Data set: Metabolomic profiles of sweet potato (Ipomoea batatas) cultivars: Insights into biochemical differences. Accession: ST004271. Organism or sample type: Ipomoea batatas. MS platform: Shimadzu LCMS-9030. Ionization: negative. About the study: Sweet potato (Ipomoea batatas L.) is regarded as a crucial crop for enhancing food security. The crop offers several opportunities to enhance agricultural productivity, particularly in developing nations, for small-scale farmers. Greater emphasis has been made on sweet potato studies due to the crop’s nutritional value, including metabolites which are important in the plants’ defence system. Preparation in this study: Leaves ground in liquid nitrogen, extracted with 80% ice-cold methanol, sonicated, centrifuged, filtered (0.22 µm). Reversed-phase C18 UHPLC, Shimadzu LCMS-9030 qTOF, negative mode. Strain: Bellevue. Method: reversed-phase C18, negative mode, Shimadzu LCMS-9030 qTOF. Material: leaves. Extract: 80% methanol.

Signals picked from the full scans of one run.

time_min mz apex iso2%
4.17 906.1866 1.1e3 -
4.17 791.4912 1.0e3 -
4.18 577.2837 2.2e3 -
4.18 968.6212 1.8e3 -
4.18 621.1478 2.2e3 -
4.18 945.5978 2.1e3 -
4.18 477.1052 1.8e3 -
4.18 726.5132 1.3e3 -
4.18 724.6693 1.2e3 -
4.18 799.2859 1.1e3 -
4.18 395.7143 9.3e2 -
4.18 637.2881 1.8e3 -
4.18 545.1309 1.6e3 -
4.18 419.2297 1.3e3 -
4.18 661.2517 1.3e3 -
4.18 557.1926 9.2e2 -
4.19 493.2103 1.3e3 -
4.19 905.1836 2.3e3 -
4.19 605.2215 9.8e2 -
4.19 423.1674 3.4e3 -
4.19 595.2796 2.2e3 -
4.19 596.3071 1.9e3 -
4.19 578.2908 1.0e3 -
4.20 775.4736 1.3e3 -
4.20 899.2668 2.0e3 -
4.20 659.2414 1.4e3 -
4.20 535.2767 1.2e3 -
4.20 481.1738 1.1e3 -
4.20 791.4927 1.2e3 -
4.20 921.2491 1.1e3 -
4.20 506.4173 1.1e3 -
4.20 191.0195 1.1e3 -
4.20 740.4942 9.0e2 -
4.21 724.6536 1.4e3 -
4.21 454.2297 1.2e3 -
4.21 793.3704 1.0e3 -
4.21 733.2917 9.9e2 -
4.21 716.4766 2.2e3 -
4.21 499.2128 1.5e3 -
4.21 683.2868 1.2e3 -
4.21 531.1163 1.1e3 -
4.21 538.1061 1.0e3 -
4.22 319.1666 1.7e3 -
4.22 465.2624 1.6e3 -
4.22 734.3065 9.9e2 -
4.22 617.2240 1.0e3 -
4.22 666.2830 9.8e2 -
4.22 900.2701 9.1e2 -
4.22 455.2261 2.8e3 -
4.22 571.2397 2.7e3 35
4.22 661.2590 2.1e3 -
4.22 607.2983 1.8e3 -
4.22 417.2498 1.8e3 -
4.22 275.1138 1.7e3 -
4.22 506.3910 1.1e3 -
4.22 611.1778 1.0e3 -
4.23 517.2663 9.1e2 -
4.23 417.0668 9.0e2 -
4.23 501.2352 3.7e3 -
4.23 467.2142 3.4e3 -
4.23 603.3031 2.7e3 -
4.23 619.2407 2.3e3 -
4.23 485.2399 2.3e3 -
4.23 648.2955 1.7e3 -
4.23 664.2709 1.6e3 -
4.23 621.2876 1.0e3 -
4.23 593.2263 1.0e3 -
4.23 424.1696 9.9e2 -
4.23 523.2213 9.6e2 -
4.23 457.2452 2.6e3 -
4.23 451.2111 1.8e3 -
4.23 575.2515 1.5e3 -
4.23 711.2890 1.5e3 -
4.23 335.1180 1.4e3 -
4.24 513.2027 2.7e3 -
4.24 443.2298 1.6e3 -
4.24 650.3125 1.5e3 -
4.24 559.1845 1.4e3 -
4.24 619.2783 1.3e3 -
4.24 597.2686 1.1e3 -
4.24 605.3163 9.1e2 -
4.24 511.2549 1.3e3 -
4.24 655.1340 9.2e2 -
4.24 569.2247 1.8e3 -
4.24 615.2372 9.3e2 -
4.25 291.0911 1.7e3 -
4.25 299.0566 1.5e3 -
4.25 581.2643 1.1e3 -
4.25 421.2086 1.0e3 -
4.25 827.0229 1.9e3 -
4.25 312.1206 1.8e3 -
4.25 381.1232 1.2e3 -
4.26 469.1674 3.0e3 -
4.26 907.1980 1.3e3 -
4.26 969.1853 1.1e3 -
4.26 895.1418 1.4e3 -
4.26 897.1955 1.1e3 -
4.26 969.1784 9.8e2 -
4.26 601.2261 1.5e3 -
4.26 409.8784 1.5e3 -
4.26 953.1811 9.5e2 -
4.27 941.1823 3.6e3 34
4.27 935.2644 1.6e3 -
4.27 599.2047 9.8e2 -
4.27 300.0237 1.2e3 -
4.27 933.2491 9.0e2 -
4.27 811.0288 1.8e3 -
4.27 841.1863 1.3e3 -
4.27 589.1240 1.2e3 -
4.27 727.2486 1.1e3 -
4.28 381.0125 2.8e3 -
4.28 410.8109 1.9e3 -
4.28 411.2568 1.6e3 -
4.28 412.6310 9.5e2 -
4.28 410.1151 3.1e3 -
4.28 411.2341 2.0e3 -
4.28 725.0838 1.6e3 -
4.28 895.2726 1.6e3 -
4.29 314.9747 3.9e3 -
4.29 410.4248 3.0e3 -
4.29 410.7481 2.4e3 -
4.29 407.1367 1.3e3 -
4.29 661.1498 1.3e3 -
4.29 411.5315 1.2e3 -
4.29 331.0726 9.4e2 -
4.29 499.2082 9.1e2 -
4.29 410.3557 3.4e3 -
4.29 345.0137 3.1e3 -
4.29 563.1818 2.1e3 -
4.29 411.3312 1.9e3 -
4.29 411.7205 1.7e3 -
4.29 407.7419 9.2e2 -
4.29 407.8191 9.0e2 -
4.29 645.1543 2.1e3 -
4.29 407.3947 1.6e3 -
4.29 411.4663 9.9e2 -
4.30 410.3998 3.6e3 -
4.30 410.5261 2.7e3 -
4.30 410.7160 2.2e3 -
4.30 410.8810 2.0e3 -
4.30 412.1656 1.1e3 -
4.30 411.1067 1.1e3 -
4.30 491.0876 1.0e3 -
4.30 329.9982 2.9e3 -
4.30 663.1653 2.1e3 -
4.30 577.1637 1.8e3 -
4.30 410.6869 1.8e3 -
4.30 411.7847 1.7e3 -
4.30 410.9383 1.6e3 -
4.30 412.1366 1.5e3 -
4.30 411.4223 1.2e3 -
4.30 559.1530 1.1e3 -
4.30 925.2847 1.1e3 -
4.30 412.1914 9.8e2 -
4.31 410.4979 3.6e3 -
4.31 410.2300 3.4e3 -
4.31 455.1654 3.4e3 -
4.31 410.3037 3.1e3 -
4.31 411.3029 2.0e3 -
4.31 406.9608 1.9e3 -
4.31 412.2418 1.2e3 -
4.31 412.6611 1.1e3 -
4.31 412.3200 1.0e3 -
4.31 410.5587 2.6e3 29
4.31 410.7805 2.1e3 -
4.31 407.1377 1.4e3 -
4.31 410.9636 1.4e3 -
4.31 411.8153 1.2e3 -
4.31 411.9110 9.4e2 -
4.31 410.6137 1.9e3 -
4.31 411.2762 1.8e3 -
4.31 411.7528 1.5e3 -
4.31 411.1884 1.3e3 -
4.31 488.9813 1.3e3 -
4.31 407.2062 1.3e3 -
4.31 411.8848 1.2e3 -
4.31 511.1499 1.0e3 -
4.31 406.9110 9.7e2 -
4.31 406.6440 9.0e2 -
4.32 410.9096 1.9e3 -
4.32 411.3544 1.5e3 -
4.32 412.1046 1.2e3 -
4.32 611.1096 1.1e3 -
4.32 408.1479 9.8e2 -
4.32 272.0288 9.3e2 -
4.32 412.5940 9.0e2 -
4.32 759.0823 2.2e3 -
4.32 411.1608 2.1e3 -
4.32 857.0121 1.4e3 -
4.32 407.1680 1.3e3 -
4.32 567.2017 1.1e3 -
4.32 611.2398 3.8e3 -
4.32 763.1207 3.6e3 -
4.32 433.0454 1.8e3 -
4.32 411.4031 1.5e3 -
4.32 411.4427 1.2e3 -
4.32 407.5681 1.1e3 -
4.32 527.1822 1.1e3 -
4.32 391.0558 1.1e3 -
4.32 407.2764 1.1e3 -
